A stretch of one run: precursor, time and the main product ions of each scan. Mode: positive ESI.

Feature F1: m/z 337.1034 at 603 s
185.0059, 101; 221.0317, 184; 261.0674, 110; 269.0634, 86; 279.0707, 128; 294.2333, 89; 300.3698, 101; 303.2289, 169; 303.9105, 128; 313.2050, 134; 331.2142, 849; 335.1813, 237; 335.2180, 329; 337.1036, 1000

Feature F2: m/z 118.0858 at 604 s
76.9313, 79; 118.0858, 1000

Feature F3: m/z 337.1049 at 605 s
257.2455, 138; 261.0680, 106; 265.2824, 126; 303.2289, 110; 303.7373, 106; 306.6840, 106; 313.1996, 256; 314.2061, 280; 331.2215, 838; 332.2168, 244; 333.2191, 110; 335.1788, 161; 335.2292, 453; 337.1067, 1000

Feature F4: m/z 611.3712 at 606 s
149.8153, 19; 354.2137, 29; 362.2326, 23; 384.1990, 20; 385.2020, 26; 410.7534, 19; 416.2458, 19; 427.7495, 18; 467.2949, 25; 484.2918, 23; 540.8406, 17; 597.3828, 32; 597.8791, 31; 611.3720, 1000

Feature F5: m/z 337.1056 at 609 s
151.0721, 137; 197.0554, 102; 205.8885, 93; 213.0653, 146; 219.0260, 137; 219.1734, 107; 228.8988, 132; 251.0683, 137; 261.8524, 137; 266.8839, 98; 290.8579, 127; 319.2669, 98; 332.8738, 93; 337.1037, 1000

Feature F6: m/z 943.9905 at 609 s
200.1118, 149; 243.0987, 121; 338.1041, 112; 366.8836, 130; 522.8013, 135; 576.5411, 116; 614.3265, 140; 614.3685, 116; 640.6769, 121; 640.7438, 116; 896.1050, 140; 927.1646, 153; 942.3694, 121; 943.9798, 1000

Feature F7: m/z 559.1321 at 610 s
205.0561, 31; 223.0601, 32; 300.0546, 44; 339.8730, 53; 355.0686, 30; 373.0999, 47; 421.8345, 31; 439.3253, 39; 461.7202, 36; 475.9806, 32; 551.3858, 34; 556.6699, 34; 557.3026, 44; 559.1330, 1000

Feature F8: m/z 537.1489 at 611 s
223.0612, 592; 224.0623, 197; 225.0461, 490; 268.9834, 144; 281.0539, 159; 285.0090, 625; 297.0811, 154; 299.0617, 524; 303.0152, 132; 355.0671, 873; 356.0708, 297; 371.0996, 1000; 372.1025, 237; 373.0938, 182

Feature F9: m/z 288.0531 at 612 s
99.1225, 95; 148.8615, 92; 152.9760, 89; 167.0550, 103; 223.0057, 123; 223.0262, 106; 225.0415, 447; 245.9957, 95; 272.0379, 117; 281.0241, 358; 282.0274, 155; 283.0262, 103; 286.3046, 169; 288.0528, 1000

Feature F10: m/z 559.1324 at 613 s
223.0617, 28; 224.0647, 8; 225.0544, 24; 227.0384, 9; 299.0733, 14; 300.0572, 8; 301.0531, 10; 359.2549, 9; 371.0992, 13; 373.0985, 46; 374.0975, 15; 378.2954, 15; 515.1904, 10; 559.1315, 1000

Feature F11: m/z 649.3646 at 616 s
105.0348, 214; 166.0511, 25; 178.1457, 29; 230.0969, 36; 243.0727, 28; 254.1176, 1000; 255.1218, 199; 284.0525, 36; 338.1020, 32; 339.1177, 54; 343.2526, 26; 359.2509, 42; 396.2553, 41; 649.3623, 165

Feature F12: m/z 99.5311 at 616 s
88.0054, 145; 97.0078, 1000; 97.0295, 265

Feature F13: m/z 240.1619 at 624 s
85.0689, 73; 99.1213, 71; 116.9837, 87; 131.0023, 319; 149.0119, 562; 167.0216, 388; 185.0330, 77; 203.1937, 84; 208.1440, 99; 217.1161, 157; 217.1459, 522; 218.1489, 96; 226.1508, 1000; 227.1544, 115

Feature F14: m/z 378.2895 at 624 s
95.0825, 39; 112.0278, 77; 149.0105, 55; 223.0498, 42; 245.1574, 46; 267.2643, 72; 341.2389, 69; 341.3048, 180; 342.3065, 47; 359.2453, 112; 359.3193, 64; 360.2515, 38; 360.3184, 50; 378.2906, 1000

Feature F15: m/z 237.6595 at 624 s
95.0841, 106; 123.1200, 145; 125.1345, 118; 131.0021, 331; 149.0118, 232; 153.0064, 91; 167.0229, 506; 199.1346, 95; 208.1418, 186; 216.9734, 91; 217.1446, 627; 226.1511, 1000; 228.8396, 106; 236.1027, 95

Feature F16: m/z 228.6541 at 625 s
129.0688, 145; 145.0565, 206; 147.0454, 194; 167.0247, 137; 175.0372, 1000; 176.0393, 177; 183.0774, 274; 187.0412, 447; 208.1247, 157; 213.0534, 161; 214.0704, 157; 217.1250, 125; 223.1531, 137; 226.1510, 214

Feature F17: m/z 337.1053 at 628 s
97.0740, 76; 115.9642, 52; 179.0042, 87; 222.8812, 68; 223.2044, 68; 237.9565, 109; 247.2431, 52; 266.8680, 49; 269.9507, 57; 276.1006, 60; 280.0862, 55; 281.6975, 85; 315.0700, 60; 337.1038, 1000

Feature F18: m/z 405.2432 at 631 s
163.1480, 24; 185.0570, 32; 211.0735, 27; 213.0894, 17; 227.0682, 44; 228.0733, 33; 229.0842, 22; 243.1017, 289; 244.1033, 53; 283.1343, 18; 373.2242, 43; 374.6639, 16; 380.3652, 19; 405.2432, 1000

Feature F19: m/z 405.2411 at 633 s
80.9477, 130; 95.0841, 86; 243.1039, 164; 244.1062, 144; 262.0169, 96; 291.1347, 161; 339.9469, 96; 349.1887, 113; 350.1301, 103; 362.8352, 86; 366.8577, 89; 402.1268, 86; 402.7715, 99; 405.2413, 1000

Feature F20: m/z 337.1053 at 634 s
85.1006, 96; 156.8897, 88; 177.1260, 124; 203.0715, 131; 217.0166, 120; 229.0936, 88; 288.0472, 92; 288.8991, 120; 292.8807, 108; 310.9017, 92; 313.0994, 116; 315.8796, 131; 335.1443, 88; 337.1062, 1000

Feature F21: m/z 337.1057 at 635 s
107.0364, 116; 174.9948, 132; 225.0452, 149; 246.8630, 91; 254.8688, 112; 267.0500, 91; 274.8180, 124; 274.9983, 91; 279.1788, 87; 290.8470, 120; 310.8203, 107; 310.8536, 91; 321.3136, 132; 337.1071, 1000

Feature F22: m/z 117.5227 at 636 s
76.9320, 1000

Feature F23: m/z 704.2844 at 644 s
81.0742, 96; 155.0173, 132; 215.0546, 89; 324.0878, 162; 366.8634, 79; 395.3194, 99; 403.1881, 1000; 404.1957, 394; 473.8696, 106; 475.8144, 103; 597.3309, 86; 647.4750, 86; 701.3719, 83; 704.2870, 603

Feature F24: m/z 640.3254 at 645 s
166.0497, 393; 187.0371, 99; 203.0707, 658; 204.0732, 99; 274.1874, 82; 328.2000, 135; 338.8647, 92; 396.2532, 1000; 405.1830, 130; 463.2944, 97; 538.8358, 87; 637.3062, 148; 637.5916, 87; 640.3288, 811

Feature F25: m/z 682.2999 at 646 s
152.1085, 97; 245.0841, 111; 257.0842, 84; 296.0741, 100; 300.0832, 192; 302.0978, 139; 327.1241, 100; 368.1369, 164; 381.2078, 120; 471.9352, 114; 493.9988, 78; 581.1328, 81; 581.3964, 128; 682.2969, 1000

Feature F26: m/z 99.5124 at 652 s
88.0229, 408; 90.5137, 217; 97.0109, 1000; 97.0272, 533; 99.5109, 592

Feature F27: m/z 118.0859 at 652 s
76.9343, 155; 115.9621, 120; 118.0841, 1000

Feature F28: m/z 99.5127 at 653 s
83.0458, 160; 88.0036, 521; 97.0101, 1000; 97.0312, 193; 98.0079, 277

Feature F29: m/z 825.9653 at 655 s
153.0676, 94; 250.0874, 122; 263.9032, 137; 281.0735, 88; 301.0092, 79; 337.8988, 88; 518.0237, 101; 552.4442, 82; 597.4144, 113; 599.4756, 101; 695.9534, 88; 759.3161, 85; 811.5109, 98; 825.9687, 1000

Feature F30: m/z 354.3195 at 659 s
80.9495, 141; 113.0239, 146; 159.9893, 109; 184.0726, 114; 193.0137, 155; 311.7426, 177; 312.7036, 118; 313.2881, 195; 324.0883, 159; 331.3057, 1000; 332.3011, 332; 333.2976, 186; 351.8256, 150; 354.3229, 882

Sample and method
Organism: Citrus sinensis
MS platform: maXis 4G
Preparation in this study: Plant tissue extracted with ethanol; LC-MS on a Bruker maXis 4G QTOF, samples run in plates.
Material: Roots
Strain: Parson Brown
Hlb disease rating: 1
Genotype: rootstock: Sour Orange
Health: Survivor
Study: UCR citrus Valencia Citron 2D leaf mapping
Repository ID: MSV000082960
